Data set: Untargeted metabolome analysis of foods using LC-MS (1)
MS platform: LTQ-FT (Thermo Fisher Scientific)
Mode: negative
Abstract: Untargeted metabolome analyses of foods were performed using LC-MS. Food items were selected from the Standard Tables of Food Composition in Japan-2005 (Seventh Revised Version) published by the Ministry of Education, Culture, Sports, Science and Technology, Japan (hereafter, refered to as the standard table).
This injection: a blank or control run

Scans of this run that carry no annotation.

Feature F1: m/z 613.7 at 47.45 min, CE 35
302.0 18
420.0 28
431.0 13
493.1 39
506.5 29
516.8 17
517.9 17
542.1 31
549.7 14
555.6 43
564.7 25
567.0 61
567.7 20
569.3 13
590.0 16
594.9 68
596.3 100
604.9 43

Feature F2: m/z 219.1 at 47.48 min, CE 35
175.1 5
201.0 100
201.8 5
203.2 3

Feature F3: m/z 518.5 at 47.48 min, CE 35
406.2 12
411.8 54
423.3 37
446.7 11
454.2 10
458.9 11
471.9 100
472.9 64
473.7 28
474.9 24
476.5 9
481.9 14
494.7 43
496.1 22
499.9 60
501.0 59
509.4 12
510.0 26

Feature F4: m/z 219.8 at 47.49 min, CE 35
175.0 4
201.1 100
202.0 22

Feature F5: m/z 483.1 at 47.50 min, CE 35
175.1 21
308.1 14
338.1 20
352.0 23
379.1 13
387.1 26
395.0 20
419.1 40
421.2 17
423.1 37
437.2 51
447.2 36
451.6 32
464.8 100
465.9 22
473.5 79
474.4 95
482.7 11

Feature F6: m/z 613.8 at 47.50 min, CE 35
400.2 8
455.5 6
480.1 14
481.4 25
517.3 20
540.8 13
545.5 11
566.6 22
567.7 33
569.2 54
570.5 7
590.7 9
592.4 28
595.3 100
596.0 36
604.5 23
605.5 19
613.9 16

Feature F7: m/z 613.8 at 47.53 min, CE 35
275.1 34
323.2 27
465.3 23
480.0 32
506.2 33
517.2 34
545.7 22
567.3 86
568.1 26
569.1 29
571.1 43
575.8 26
578.1 30
590.6 100
591.3 58
595.1 89
596.0 32
604.2 72

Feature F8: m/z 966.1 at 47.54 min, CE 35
412.3 26
453.4 39
724.3 30
806.1 100
873.8 37
885.0 16
886.2 78
919.5 49
929.2 48
938.7 26
948.1 62

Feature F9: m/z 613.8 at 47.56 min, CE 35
454.5 8
461.1 15
463.1 10
491.4 18
499.3 6
517.0 10
518.3 17
521.6 11
538.7 17
545.0 9
550.8 23
567.0 100
568.2 64
577.3 6
586.0 6
595.7 96
597.0 9
604.9 10

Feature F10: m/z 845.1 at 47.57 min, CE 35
699.4 13
703.7 9
756.1 13
764.3 34
773.4 36
787.9 14
798.8 16
800.7 64
802.0 6
803.8 100
826.5 40
827.9 3
844.9 26

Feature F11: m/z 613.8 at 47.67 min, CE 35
297.0 20
388.3 16
451.5 18
468.2 10
488.2 19
517.8 14
550.1 35
552.1 18
567.9 100
569.6 40
570.5 52
577.8 45
581.6 26
593.3 89
594.1 19
595.6 87
604.4 53
614.0 16

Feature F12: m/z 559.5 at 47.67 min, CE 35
257.3 10
371.2 14
463.5 29
473.0 9
481.8 10
486.9 17
490.8 11
492.1 18
512.8 99
514.2 25
523.3 24
524.1 20
527.1 15
528.9 14
536.3 22
541.2 100
542.1 64
550.8 15

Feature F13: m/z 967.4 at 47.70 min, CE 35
807.2 100
835.5 50
893.5 50
904.8 36
920.7 49

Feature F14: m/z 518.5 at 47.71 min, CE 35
261.7 17
377.6 15
388.1 41
423.2 38
437.4 13
455.9 16
471.8 55
473.3 32
474.4 28
475.2 30
479.8 16
482.8 13
489.9 26
490.7 22
496.5 15
500.2 100
501.4 17
509.8 24

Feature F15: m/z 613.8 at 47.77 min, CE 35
292.4 17
311.1 14
312.9 12
384.9 16
391.1 21
395.2 29
509.4 44
517.9 13
546.2 11
552.2 24
556.1 13
567.3 19
568.0 14
577.5 16
590.2 18
595.6 57
596.5 17
605.0 100

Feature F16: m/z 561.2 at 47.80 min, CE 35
193.0 15
351.2 8
355.2 8
484.4 34
497.9 9
503.0 25
507.1 13
514.9 93
515.8 11
517.3 13
523.3 26
524.9 10
529.8 19
538.1 100
542.8 82
544.1 19
551.6 30
561.1 19

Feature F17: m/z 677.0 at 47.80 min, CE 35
389.3 57
530.9 15
536.8 16
561.3 26
587.1 44
593.4 26
618.9 9
622.0 48
630.6 100
632.3 22
641.1 25
644.6 36
647.0 50
654.0 79
658.3 14
668.1 48
676.9 6

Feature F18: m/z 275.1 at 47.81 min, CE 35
147.0 3
213.2 3
215.0 3
231.1 11
239.2 23
241.1 3
257.2 100

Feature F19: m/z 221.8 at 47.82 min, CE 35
80.9 3
83.3 2
111.1 7
119.0 3
119.8 3
155.0 2
177.1 23
178.1 23
183.6 2
191.1 6
193.1 3
203.2 100
203.9 60
217.1 7
222.2 5

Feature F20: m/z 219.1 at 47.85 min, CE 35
175.0 4
201.1 100
201.9 2
203.1 3

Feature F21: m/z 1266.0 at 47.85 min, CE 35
894.0 5
1106.1 100
1252.3 20

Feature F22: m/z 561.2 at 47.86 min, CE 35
256.4 54
315.3 24
412.5 27
429.3 27
453.2 24
470.9 20
486.9 50
493.3 50
494.1 40
497.0 23
499.6 100
508.6 90
515.0 57
515.9 20
523.7 32
525.1 31
543.9 23
552.0 41

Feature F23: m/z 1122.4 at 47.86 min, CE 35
785.3 20
1025.9 34
1104.2 100

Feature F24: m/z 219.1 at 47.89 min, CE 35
175.0 3
201.1 100
201.9 6

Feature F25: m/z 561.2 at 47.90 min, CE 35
305.0 15
424.8 29
469.5 26
476.8 12
486.2 14
489.4 18
496.9 14
499.5 20
510.9 18
514.7 48
515.6 12
517.2 12
525.2 11
526.0 25
528.9 35
542.9 100
551.5 20
552.1 30

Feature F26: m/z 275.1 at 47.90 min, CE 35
189.3 4
231.1 9
239.2 14
241.2 3
244.1 2
257.2 100

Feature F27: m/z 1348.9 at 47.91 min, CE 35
631.7 50
1137.5 82
1237.9 100

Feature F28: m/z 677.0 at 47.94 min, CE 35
232.9 30
367.2 34
375.4 16
500.2 16
571.3 41
602.6 27
612.8 55
622.7 14
630.8 96
640.9 43
653.5 34
659.0 100
676.7 10

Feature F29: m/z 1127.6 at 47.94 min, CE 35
1008.4 11
1079.1 85
1109.7 100

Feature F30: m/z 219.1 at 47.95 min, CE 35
175.1 3
201.1 100
201.9 2
203.1 2
